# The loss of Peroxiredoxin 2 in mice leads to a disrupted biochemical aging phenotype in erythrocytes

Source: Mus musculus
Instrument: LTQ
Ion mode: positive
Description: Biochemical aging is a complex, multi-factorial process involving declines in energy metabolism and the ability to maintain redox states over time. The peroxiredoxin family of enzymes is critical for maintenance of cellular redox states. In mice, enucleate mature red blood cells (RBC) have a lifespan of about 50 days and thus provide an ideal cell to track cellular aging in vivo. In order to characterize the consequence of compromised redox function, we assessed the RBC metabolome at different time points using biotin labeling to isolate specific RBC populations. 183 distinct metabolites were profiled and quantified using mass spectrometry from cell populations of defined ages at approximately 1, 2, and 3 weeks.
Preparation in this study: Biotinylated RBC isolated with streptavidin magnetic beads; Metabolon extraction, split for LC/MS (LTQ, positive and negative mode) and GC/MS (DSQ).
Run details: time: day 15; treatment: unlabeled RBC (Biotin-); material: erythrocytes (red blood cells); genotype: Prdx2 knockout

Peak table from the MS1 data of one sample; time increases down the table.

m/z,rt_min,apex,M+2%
640.1,5.67,2.3e4,-
437.0,5.67,2.2e4,-
890.5,5.67,2.0e4,-
866.4,5.67,2.0e4,-
744.5,5.67,1.9e4,-
446.6,5.67,1.9e4,-
282.3,5.67,1.8e4,-
798.6,5.67,1.8e4,-
891.6,5.67,1.8e4,-
889.6,5.67,1.8e4,-
259.2,5.67,1.7e4,-
220.1,5.67,1.6e4,-
879.6,5.67,1.6e4,-
460.2,5.67,1.5e4,-
862.1,5.67,1.4e4,-
630.3,5.67,1.4e4,-
265.2,5.67,1.4e4,-
843.6,5.67,1.3e4,-
535.6,5.67,1.3e4,-
750.5,5.67,1.3e4,-
467.2,5.67,1.2e4,-
746.6,5.67,1.2e4,-
922.3,5.67,1.1e4,-
653.3,5.67,9.2e3,-
421.3,5.68,3.2e4,-
409.6,5.68,3.1e4,-
379.3,5.68,2.9e4,-
390.3,5.68,2.9e4,-
739.7,5.68,2.4e4,-
790.5,5.68,2.4e4,-
414.3,5.68,2.4e4,-
255.2,5.68,2.4e4,-
895.4,5.68,2.1e4,-
864.7,5.68,1.9e4,-
646.5,5.68,1.8e4,-
486.2,5.68,1.4e4,-
509.5,5.68,1.4e4,-
104.2,5.68,1.3e4,-
226.3,5.68,1.3e4,-
651.5,5.68,1.1e4,-
720.1,5.68,1.1e4,-
253.2,5.68,1.1e4,-
802.6,5.69,3.5e4,-
786.6,5.69,2.5e4,-
881.5,5.69,2.2e4,-
880.8,5.69,2.2e4,-
645.6,5.69,2.1e4,-
896.3,5.69,2.0e4,-
771.6,5.69,2.0e4,-
628.1,5.69,1.8e4,-
587.6,5.69,1.7e4,-
664.4,5.69,1.6e4,-
634.5,5.69,1.3e4,-
792.5,5.69,6.5e4,-
413.3,5.69,5.0e4,-
823.6,5.69,4.8e4,-
837.6,5.69,4.7e4,-
772.7,5.69,3.8e4,-
816.5,5.69,3.6e4,-
858.5,5.69,2.7e4,-
774.6,5.69,2.7e4,-
846.4,5.69,2.6e4,-
801.2,5.69,2.4e4,-
762.5,5.69,2.4e4,-
888.4,5.69,2.4e4,-
819.3,5.69,2.2e4,-
882.6,5.69,2.0e4,-
964.4,5.69,2.0e4,-
908.6,5.69,1.8e4,-
748.3,5.69,1.7e4,-
451.3,5.69,1.5e4,-
867.5,5.69,1.4e4,-
900.1,5.69,1.2e4,-
697.3,5.69,1.1e4,-
577.4,5.69,1.0e4,-
812.4,5.70,4.1e4,-
971.1,5.70,2.9e4,-
864.3,5.70,2.9e4,-
872.4,5.70,2.7e4,-
860.5,5.70,2.1e4,-
818.5,5.70,1.4e4,-
942.9,5.70,1.3e4,-
886.9,5.70,1.3e4,-
661.5,5.70,1.2e4,-
644.7,5.70,1.2e4,-
685.6,5.70,1.1e4,-
714.3,5.70,9.3e3,-
780.5,5.71,6.8e4,-
475.4,5.71,4.5e4,-
408.3,5.71,4.3e4,-
801.8,5.71,4.1e4,-
814.4,5.71,3.4e4,-
779.3,5.71,2.9e4,-
433.3,5.71,2.7e4,-
800.5,5.71,2.5e4,-
909.9,5.71,2.3e4,-
875.3,5.71,2.1e4,-
778.5,5.71,2.1e4,-
503.6,5.71,2.1e4,-
561.4,5.71,2.1e4,-
749.2,5.71,2.0e4,-
381.4,5.71,1.7e4,-
868.9,5.71,1.4e4,-
370.4,5.71,1.3e4,-
333.2,5.71,1.2e4,-
448.3,5.71,1.2e4,-
716.4,5.71,1.1e4,-
411.4,5.71,5.6e4,-
407.5,5.71,4.8e4,-
770.4,5.71,3.8e4,-
793.4,5.71,3.5e4,-
766.5,5.71,3.2e4,-
788.5,5.71,3.0e4,-
777.7,5.71,2.1e4,-
796.5,5.71,2.0e4,-
844.3,5.71,1.9e4,-
341.3,5.71,1.7e4,-
686.5,5.71,1.5e4,-
629.3,5.71,1.3e4,-
510.3,5.71,1.3e4,-
721.7,5.71,1.2e4,-
490.3,5.71,1.2e4,-
633.6,5.71,1.1e4,-
191.1,5.71,1.0e4,-
250.3,5.71,9.9e3,-
621.4,5.71,9.1e3,-
406.3,5.72,7.0e4,-
820.4,5.72,4.4e4,-
872.2,5.72,3.1e4,-
320.2,5.72,3.0e4,-
436.0,5.72,2.3e4,-
858.8,5.72,1.6e4,-
511.3,5.72,1.6e4,-
638.7,5.72,1.4e4,-
389.3,5.72,1.3e4,-
636.6,5.72,1.2e4,-
525.1,5.72,1.1e4,-
547.8,5.73,2.9e4,-
449.4,5.73,2.0e4,-
425.3,5.73,1.6e4,-
866.8,5.73,1.4e4,-
556.3,5.73,1.3e4,-
684.0,5.73,1.2e4,-
557.4,5.73,1.2e4,-
310.3,5.73,1.1e4,-
479.0,5.73,1.0e4,-
524.3,5.73,9.2e3,-
861.5,5.73,9.1e3,-
399.2,5.73,5.1e4,-
795.5,5.73,3.7e4,-
547.4,5.73,2.4e4,-
376.0,5.73,2.3e4,-
998.9,5.73,1.7e4,-
853.2,5.73,1.7e4,-
798.1,5.73,1.6e4,-
327.3,5.73,1.5e4,-
650.4,5.73,1.4e4,-
540.3,5.74,1.5e4,-
546.5,5.74,1.4e4,-
276.1,5.74,1.1e4,-
549.3,5.74,1.0e4,-
398.4,5.75,2.9e4,-
496.3,5.75,2.0e4,-
412.5,5.75,2.0e4,-
542.4,5.75,1.9e4,-
294.3,5.75,1.5e4,-
292.3,5.75,9.4e3,-
841.5,5.75,4.2e4,-
452.3,5.75,2.6e4,-
848.0,5.75,1.2e4,-
794.5,5.76,2.5e4,-
336.6,5.76,2.4e4,-
374.2,5.76,1.5e4,-
845.2,5.76,9.6e3,-
788.3,5.77,9.5e3,-
796.8,5.77,9.4e3,-
390.5,5.77,4.0e4,-
344.0,5.78,4.9e4,-
824.3,5.78,3.5e4,-
225.2,5.78,1.5e4,-
608.4,5.78,1.4e4,-
566.5,5.78,1.2e4,-
148.3,5.78,1.1e4,-
943.0,5.78,1.1e4,-
190.1,5.78,1.1e4,-
221.2,5.78,9.7e3,-
440.2,5.79,4.8e4,-
873.4,5.79,2.2e4,-
192.1,5.79,1.5e4,-
242.3,5.79,1.2e4,-
854.7,5.79,1.1e4,-
798.5,5.79,9.7e3,-
489.4,5.80,1.9e4,-
870.7,5.80,1.9e4,-
439.4,5.80,1.6e4,-
843.1,5.80,1.4e4,-
643.3,5.80,1.1e4,-
800.3,5.80,9.3e3,-
740.3,5.80,3.7e4,-
797.9,5.80,1.4e4,-
379.8,5.80,1.4e4,-
286.2,5.80,1.2e4,-
964.4,5.80,1.1e4,-
465.5,5.80,1.1e4,-
267.2,5.80,1.1e4,-
276.2,5.80,9.6e3,-
853.6,5.81,4.4e4,-
343.3,5.81,2.9e4,-
871.2,5.81,2.9e4,-
223.1,5.81,2.4e4,-
184.2,5.81,1.8e4,-
812.4,5.81,1.6e4,-
308.2,5.81,1.5e4,-
379.3,5.81,1.2e4,-
263.2,5.81,9.4e3,-
282.2,5.81,9.2e3,-
435.5,5.82,4.7e4,-
585.1,5.82,3.8e4,-
362.1,5.82,3.4e4,-
278.4,5.82,2.9e4,-
124.1,5.82,2.7e4,-
586.8,5.82,2.6e4,-
378.2,5.82,1.9e4,-
432.3,5.82,1.9e4,-
316.1,5.82,1.7e4,-
231.2,5.82,1.6e4,-
158.2,5.82,1.5e4,-
322.3,5.82,1.5e4,-
143.2,5.82,1.5e4,-
301.2,5.82,1.5e4,-
310.2,5.82,1.3e4,-
289.2,5.82,1.3e4,-
317.2,5.82,1.2e4,-
372.2,5.82,1.1e4,-
476.4,5.82,1.1e4,-
887.3,5.82,1.1e4,-
537.3,5.82,1.1e4,-
464.1,5.82,1.0e4,-
471.3,5.82,9.0e3,-
168.2,5.82,4.6e4,-
801.5,5.82,4.1e4,-
838.5,5.82,3.1e4,-
606.5,5.82,2.8e4,-
418.4,5.82,2.8e4,-
387.4,5.82,2.3e4,-
212.1,5.82,2.3e4,-
386.2,5.82,2.2e4,-
538.3,5.82,2.2e4,-
174.2,5.82,2.0e4,-
215.2,5.82,1.9e4,-
245.2,5.82,1.9e4,-
216.1,5.82,1.7e4,-
346.2,5.82,1.7e4,-
232.1,5.82,1.6e4,-
652.2,5.82,1.5e4,-
264.3,5.82,1.5e4,-
340.4,5.82,1.3e4,-
612.1,5.82,1.3e4,-
459.3,5.82,1.3e4,-
155.1,5.82,1.3e4,-
162.1,5.82,1.2e4,-
828.8,5.82,1.2e4,-
447.4,5.82,1.1e4,-
777.5,5.82,1.1e4,-
260.1,5.82,1.1e4,-
890.5,5.82,1.1e4,-
341.3,5.82,1.0e4,-
118.2,5.82,1.0e4,-
303.4,5.82,1.0e4,-
129.2,5.83,3.2e4,-
823.5,5.83,2.6e4,-
478.0,5.83,2.5e4,-
606.1,5.83,2.0e4,-
734.0,5.83,2.0e4,-
445.3,5.83,2.0e4,-
218.1,5.83,1.8e4,-
642.4,5.83,1.8e4,-
866.5,5.83,1.8e4,-
825.9,5.83,1.8e4,-
258.1,5.83,1.7e4,-
229.1,5.83,1.6e4,-
904.0,5.83,1.6e4,-
972.2,5.83,1.6e4,-
431.3,5.83,1.5e4,-
327.3,5.83,1.5e4,-
429.3,5.83,1.5e4,-
416.3,5.83,1.4e4,-
846.0,5.83,1.4e4,-
398.3,5.83,1.3e4,-
261.2,5.83,1.3e4,-
295.2,5.83,1.3e4,-
555.6,5.83,1.3e4,-
358.1,5.83,1.3e4,-
146.2,5.83,1.1e4,-
237.2,5.83,1.1e4,-
969.1,5.83,1.1e4,-
672.4,5.83,9.6e3,-
370.1,5.84,4.7e4,-
829.8,5.84,3.7e4,-
803.9,5.84,3.2e4,-
411.9,5.84,3.1e4,-
160.4,5.84,2.8e4,-
208.2,5.84,2.7e4,-
304.1,5.84,2.1e4,-
230.1,5.84,2.0e4,-
556.3,5.84,1.9e4,-
402.4,5.84,1.9e4,-
572.3,5.84,1.7e4,-
328.2,5.84,1.5e4,-
452.1,5.84,1.5e4,-
306.3,5.84,1.4e4,-
145.1,5.84,1.4e4,-
756.7,5.84,1.4e4,-
547.4,5.84,1.4e4,-
257.2,5.84,1.4e4,-
455.0,5.84,1.4e4,-
366.1,5.84,1.2e4,-
458.3,5.84,1.2e4,-
437.3,5.84,1.1e4,-
711.7,5.84,1.1e4,-
502.4,5.84,1.1e4,-
611.1,5.84,1.1e4,-
153.1,5.84,1.0e4,-
819.1,5.84,1.0e4,-
878.5,5.84,9.7e3,-
901.6,5.84,9.1e3,-
604.5,5.84,5.7e4,-
860.4,5.84,2.3e4,-
375.5,5.84,2.2e4,-
854.6,5.84,2.1e4,-
194.2,5.84,2.0e4,-
857.9,5.84,1.8e4,-
374.1,5.84,1.7e4,-
442.2,5.84,1.7e4,-
647.7,5.84,1.6e4,-
717.4,5.84,1.6e4,-
104.2,5.84,1.5e4,-
466.3,5.84,1.4e4,-
600.5,5.84,1.4e4,-
818.7,5.84,1.3e4,-
899.0,5.84,1.3e4,-
526.3,5.84,1.3e4,-
334.1,5.84,1.1e4,-
352.3,5.84,1.1e4,-
851.5,5.84,1.1e4,-
791.6,5.84,1.1e4,-
221.1,5.84,1.0e4,-
626.4,5.84,9.8e3,-
333.2,5.84,9.5e3,-
914.3,5.84,9.4e3,-
196.0,5.85,3.3e4,-
268.2,5.85,2.1e4,-
631.9,5.85,2.0e4,-
929.2,5.85,2.0e4,-
187.1,5.85,1.9e4,-
273.2,5.85,1.7e4,-
470.2,5.85,1.6e4,-
436.3,5.85,1.6e4,-
827.0,5.85,1.3e4,-
637.9,5.85,1.3e4,-
481.6,5.85,1.3e4,-
881.4,5.85,9.9e3,-
906.5,5.85,9.2e3,-
875.5,5.85,9.1e3,-
623.8,5.86,6.5e4,22
897.5,5.86,4.8e4,-
867.6,5.86,3.5e4,-
454.0,5.86,3.4e4,-
900.0,5.86,2.7e4,-
284.4,5.86,2.4e4,-
859.2,5.86,2.3e4,-
754.6,5.86,2.1e4,-
820.5,5.86,2.1e4,-
554.3,5.86,2.0e4,-
926.3,5.86,2.0e4,-
598.4,5.86,1.9e4,-
882.5,5.86,1.8e4,-
434.2,5.86,1.6e4,-
373.3,5.86,1.6e4,-
231.0,5.86,1.4e4,-
312.3,5.86,1.3e4,-
884.7,5.86,1.3e4,-
850.6,5.86,1.3e4,-
248.1,5.86,1.1e4,-
739.6,5.86,1.1e4,-
772.5,5.86,1.1e4,-
274.3,5.86,1.0e4,-
144.2,5.86,9.9e3,-
572.7,5.86,9.6e3,-
235.2,5.86,9.4e3,-
439.3,5.86,9.2e3,-
423.5,5.86,9.2e3,-
601.5,5.86,4.3e4,-
794.7,5.86,2.8e4,-
482.3,5.86,2.3e4,-
624.3,5.86,2.0e4,-
865.5,5.86,1.7e4,-
645.6,5.86,1.7e4,-
184.4,5.86,1.7e4,-
610.1,5.86,1.7e4,-
